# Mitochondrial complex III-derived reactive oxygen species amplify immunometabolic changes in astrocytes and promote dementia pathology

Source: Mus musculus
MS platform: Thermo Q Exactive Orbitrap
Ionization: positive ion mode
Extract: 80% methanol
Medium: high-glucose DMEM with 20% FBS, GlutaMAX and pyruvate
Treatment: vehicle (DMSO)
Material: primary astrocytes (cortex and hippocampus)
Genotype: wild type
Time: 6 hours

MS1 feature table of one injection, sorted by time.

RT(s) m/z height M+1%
459 194.084 1.2e5 22
459 451.081 6.0e4 -
459 206.094 5.8e4 -
459 391.072 5.7e4 -
459 207.103 5.2e4 -
459 350.120 5.0e4 -
460 309.069 1.8e5 21
460 150.051 1.0e5 -
460 350.095 1.0e5 -
460 200.996 8.7e4 -
460 552.117 4.6e4 -
460 368.093 4.0e4 -
461 287.087 4.7e5 19
461 144.081 1.5e5 -
461 170.060 7.0e4 -
461 491.177 5.1e4 -
462 244.092 2.8e5 12
462 328.114 2.5e5 22
462 159.091 1.8e5 -
462 84.081 1.2e5 -
462 224.112 5.8e4 -
462 397.044 5.6e4 -
462 580.206 5.0e4 -
464 146.060 2.8e5 9
464 376.117 2.0e5 26
464 112.050 1.8e5 -
464 343.060 1.8e5 -
464 302.145 1.7e5 -
464 398.099 1.6e5 27
464 118.065 1.6e5 -
464 266.074 1.5e5 -
464 295.056 1.4e5 -
464 396.042 1.2e5 -
464 525.168 1.2e5 34
464 182.077 1.1e5 -
464 249.061 1.1e5 -
464 130.065 1.1e5 -
464 132.081 9.0e4 -
464 436.138 8.1e4 32
464 244.079 8.1e4 -
464 256.028 7.8e4 -
464 206.067 7.5e4 -
464 250.051 5.5e4 -
464 547.150 4.3e4 -
465 273.075 2.7e5 15
465 321.078 2.7e5 20
465 336.033 1.3e5 19
465 234.077 1.1e5 -
465 470.129 9.7e4 -
465 270.148 7.9e4 -
465 354.031 5.6e4 -
465 425.063 5.1e4 -
465 295.157 5.0e4 -
465 381.099 4.6e4 -
465 478.045 4.5e4 -
465 191.085 4.4e4 -
465 345.057 4.1e4 -
465 315.034 4.0e4 -
466 102.055 2.3e5 -
466 194.022 1.0e5 -
466 312.071 7.2e4 -
466 202.038 4.0e4 -
467 254.030 5.0e5 14
467 254.080 1.2e5 -
467 313.055 1.1e5 -
467 497.077 6.1e4 -
467 213.054 4.8e4 -
469 294.154 3.0e5 -
469 357.045 7.6e4 -
469 316.136 6.8e4 -
469 359.024 6.0e4 -
469 355.065 5.6e4 -
469 270.004 5.1e4 -
469 312.021 4.2e4 -
469 199.180 4.1e4 -
469 195.121 3.9e4 -
470 185.059 2.0e5 -
470 146.019 4.9e4 -
471 114.055 7.7e4 -
471 125.107 4.1e4 -
472 282.119 4.2e4 -
474 206.087 5.9e4 -
475 372.186 8.3e4 -
475 201.052 3.9e4 -
476 412.018 4.4e4 -
477 129.102 4.2e4 -
477 176.106 4.1e4 -
479 307.024 7.9e4 -
479 254.052 5.2e4 -
479 340.053 5.0e4 -
480 470.065 5.7e4 -
480 341.048 4.1e4 -
480 296.046 3.9e4 -
481 194.117 3.0e5 -
481 195.011 1.6e5 -
481 305.162 1.5e5 -
481 135.003 8.1e4 -
481 316.036 7.4e4 36
481 158.117 6.5e4 -
481 206.068 6.4e4 -
481 166.072 5.6e4 -
481 214.056 5.4e4 -
481 263.027 4.1e4 -
482 295.062 2.7e5 32
482 253.051 2.4e5 -
482 277.014 1.9e5 16
482 339.052 1.8e5 -
482 337.072 1.1e5 27
482 166.107 1.0e5 -
482 367.033 8.4e4 -
482 314.056 7.0e4 -
482 369.012 6.8e4 -
482 509.044 5.1e4 46
482 539.055 4.6e4 57
482 410.039 4.3e4 -
482 389.015 4.0e4 -
484 468.068 1.2e5 48
484 366.049 1.1e5 37
484 341.031 1.1e5 -
484 324.038 7.1e4 36
484 206.068 6.9e4 -
484 449.036 6.6e4 40
484 230.087 4.8e4 -
484 195.061 4.1e4 -
484 358.046 3.9e4 -
485 130.086 4.7e5 8
485 378.049 9.2e4 -
485 337.022 8.9e4 -
485 297.041 8.4e4 -
485 255.049 7.0e4 -
485 419.025 6.4e4 -
485 440.055 5.7e4 38
485 227.087 4.7e4 -
485 164.038 4.6e4 -
486 184.061 1.6e5 -
486 438.057 1.3e5 -
486 439.059 6.9e4 -
486 157.061 6.4e4 -
486 336.039 5.3e4 -
487 155.081 5.4e4 -
489 118.081 1.0e5 -
489 158.081 6.7e4 -
489 228.097 4.4e4 -
490 206.087 7.0e4 -
490 394.080 4.4e4 -
491 304.061 1.4e5 19
493 540.193 4.5e4 -
495 165.044 1.8e5 -
495 280.099 1.2e5 24
495 366.099 1.2e5 38
495 421.127 1.2e5 46
495 263.135 1.2e5 -
495 119.016 1.1e5 -
495 423.107 8.1e4 -
495 522.162 5.3e4 -
495 324.088 5.3e4 -
495 539.196 5.0e4 -
496 339.137 1.8e5 -
496 165.058 1.7e5 -
496 234.077 1.7e5 -
496 260.097 1.6e5 -
496 396.195 1.6e5 32
496 222.108 1.5e5 -
496 375.145 1.1e5 -
496 343.083 7.8e4 35
496 270.148 7.6e4 -
496 420.143 7.0e4 -
496 116.066 6.5e4 -
496 385.198 5.7e4 -
496 376.147 5.3e4 -
496 379.116 5.3e4 -
496 475.215 4.8e4 -
496 117.067 4.7e4 -
496 401.125 4.5e4 -
497 374.213 4.3e5 26
497 322.109 2.4e5 29
497 222.059 2.4e5 -
497 320.142 2.3e5 16
497 478.185 1.2e5 39
497 399.146 1.2e5 35
497 396.182 1.2e5 73
497 361.119 1.2e5 -
497 347.172 1.1e5 -
497 162.050 1.0e5 -
497 397.182 9.8e4 67
497 456.203 9.6e4 31
497 245.149 8.8e4 -
497 347.673 8.3e4 -
497 279.058 8.1e4 -
497 368.078 8.0e4 -
497 341.104 7.9e4 -
497 218.087 7.5e4 -
497 250.050 7.2e4 -
497 418.176 7.0e4 -
497 538.194 6.6e4 -
497 309.146 6.6e4 -
497 348.171 6.5e4 -
497 136.043 6.0e4 -
497 630.341 6.0e4 -
497 535.244 6.0e4 -
497 385.093 5.0e4 -
497 476.170 4.6e4 -
497 282.079 4.5e4 -
497 513.261 4.5e4 -
497 187.108 4.5e4 -
497 201.072 4.1e4 -
498 298.161 4.1e5 17
498 116.066 2.0e5 -
498 394.179 1.4e5 -
498 244.078 1.2e5 -
498 175.119 1.1e5 -
498 96.081 9.8e4 -
498 474.214 9.0e4 -
498 395.174 8.7e4 -
498 327.158 6.5e4 -
498 346.664 5.8e4 -
498 323.093 5.7e4 -
498 628.324 5.4e4 -
498 202.074 5.1e4 -
498 326.658 5.1e4 -
498 365.071 4.7e4 -
498 368.096 3.9e4 -
500 156.102 2.8e5 -
500 200.076 2.6e5 -
500 372.197 2.5e5 30
500 198.087 2.3e5 -
500 296.145 1.3e5 -
500 395.675 7.9e4 -
500 364.120 7.5e4 40
500 398.162 5.5e4 -
500 318.127 4.6e4 -
500 416.161 4.5e4 -
500 224.056 4.0e4 -
501 116.066 2.8e5 -
501 165.043 1.6e5 -
501 472.198 4.2e4 -
501 160.034 4.0e4 -
501 394.167 3.9e4 -
502 315.139 2.2e5 23
502 241.154 1.8e5 -
502 337.121 8.0e4 -
502 164.092 7.5e4 -
502 118.094 6.2e4 -
502 258.082 5.3e4 -
502 392.163 5.0e4 -
502 223.059 4.1e4 -
502 366.067 3.9e4 -
503 70.065 2.9e5 -
503 198.061 1.7e5 -
503 160.097 1.2e5 -
503 219.097 1.1e5 -
503 370.182 8.9e4 -
503 180.109 5.1e4 -
503 95.044 4.6e4 -
503 216.071 4.1e4 -
505 203.139 4.7e5 11
505 158.092 1.9e5 -
505 157.097 1.6e5 -
505 364.070 1.4e5 -
505 465.105 8.0e4 -
505 111.092 6.4e4 -
505 192.074 6.1e4 -
505 145.097 4.1e4 -
506 261.069 1.7e5 -
506 286.033 8.4e4 -
506 220.043 6.6e4 -
506 252.082 6.3e4 -
506 242.062 6.1e4 -
506 466.106 4.8e4 -
507 206.069 6.4e4 -
507 362.054 4.3e4 -
507 322.059 4.2e4 -
507 284.046 4.1e4 -
508 204.086 6.7e4 -
508 329.119 5.8e4 -
508 175.058 5.8e4 -
508 241.049 4.5e4 -
509 224.088 2.9e5 -
509 328.159 1.0e5 -
509 257.048 6.1e4 -
509 165.066 4.3e4 -
511 235.066 1.9e5 -
511 143.081 7.0e4 -
512 141.066 3.3e5 -
512 253.066 2.5e5 -
512 209.052 2.2e5 -
512 310.043 5.3e4 -
513 202.056 2.2e5 13
513 294.093 1.8e5 18
513 165.056 1.5e5 -
513 181.162 4.7e4 -
513 294.043 4.5e4 -
514 265.051 4.4e5 25
514 199.041 1.1e5 -
514 206.087 7.2e4 -
514 275.048 6.9e4 -
514 125.090 5.1e4 -
514 316.025 4.0e4 -
516 267.031 1.3e5 -
516 168.025 5.8e4 -
517 348.038 2.1e5 33
517 311.020 1.5e5 -
517 324.026 6.3e4 -
517 282.015 5.5e4 -
517 288.029 5.5e4 -
517 183.028 5.3e4 -
517 184.065 5.3e4 -
517 227.018 4.8e4 -
517 259.190 3.8e4 -
518 350.018 1.2e5 33
518 432.008 1.2e5 -
518 281.031 7.5e4 -
518 269.010 7.1e4 -
518 433.009 6.7e4 -
518 182.031 6.3e4 -
518 226.021 5.4e4 -
518 434.006 5.4e4 -
518 263.027 5.0e4 -
518 313.018 4.3e4 -
518 269.028 4.2e4 -
518 449.023 4.1e4 -
518 247.053 4.1e4 -
518 225.083 3.9e4 -
519 330.973 5.9e4 -
519 347.005 4.5e4 -
519 327.007 4.0e4 -
519 389.998 3.9e4 -
519 227.087 3.9e4 -
521 306.028 2.5e5 23
521 313.000 9.2e4 -
521 312.111 9.2e4 -
521 264.017 6.5e4 -
521 323.041 4.4e4 -
522 247.003 3.2e5 15
522 155.045 1.7e5 -
522 181.031 9.0e4 -
522 389.015 7.0e4 -
522 262.977 5.3e4 -
523 329.005 7.4e4 -
523 308.007 6.1e4 -
523 128.953 6.0e4 -
523 196.097 5.9e4 -
523 152.082 5.7e4 -
524 189.123 1.6e5 -
524 312.022 4.7e4 -
524 176.164 4.1e4 -
526 163.109 1.3e5 -
526 428.054 5.0e4 -
526 171.076 4.5e4 -
527 146.081 2.4e5 -
527 369.212 1.9e5 22
527 172.060 9.3e4 -
527 146.092 6.6e4 -
527 367.046 6.1e4 -
527 429.052 4.8e4 -
527 449.036 4.2e4 -
528 182.048 3.8e5 6
528 211.068 2.2e5 -
528 260.196 1.9e5 -
528 184.094 1.2e5 -
528 130.050 1.2e5 -
528 368.056 6.8e4 -
528 357.212 5.9e4 -
528 165.001 4.4e4 -
529 182.070 9.3e4 -
529 244.078 5.9e4 -
529 184.180 4.9e4 -
531 146.980 3.9e5 -
531 134.081 2.1e5 -
531 164.067 2.0e5 -
531 165.059 1.4e5 -
531 141.051 5.9e4 -
531 450.057 5.6e4 -
531 529.103 4.8e4 -
531 385.043 4.7e4 -
531 257.124 4.3e4 -
532 104.101 3.3e5 -
532 172.169 4.2e4 -
533 548.107 1.1e5 34
533 383.103 9.0e4 -
533 147.117 8.9e4 -
533 82.997 8.6e4 -
533 266.035 7.7e4 -
533 328.082 6.1e4 -
533 149.023 4.2e4 -
534 280.138 9.9e4 -
534 305.089 8.0e4 -
534 116.107 7.0e4 -
534 465.093 6.9e4 -
534 278.035 6.4e4 -
534 509.109 6.0e4 -
534 446.147 5.4e4 -
534 218.027 4.5e4 -
534 329.076 4.1e4 -
535 207.206 3.7e5 -
535 221.185 3.6e5 -
535 270.202 3.4e5 -
535 148.114 2.9e5 -
535 395.098 2.6e5 47
535 94.045 2.1e5 -
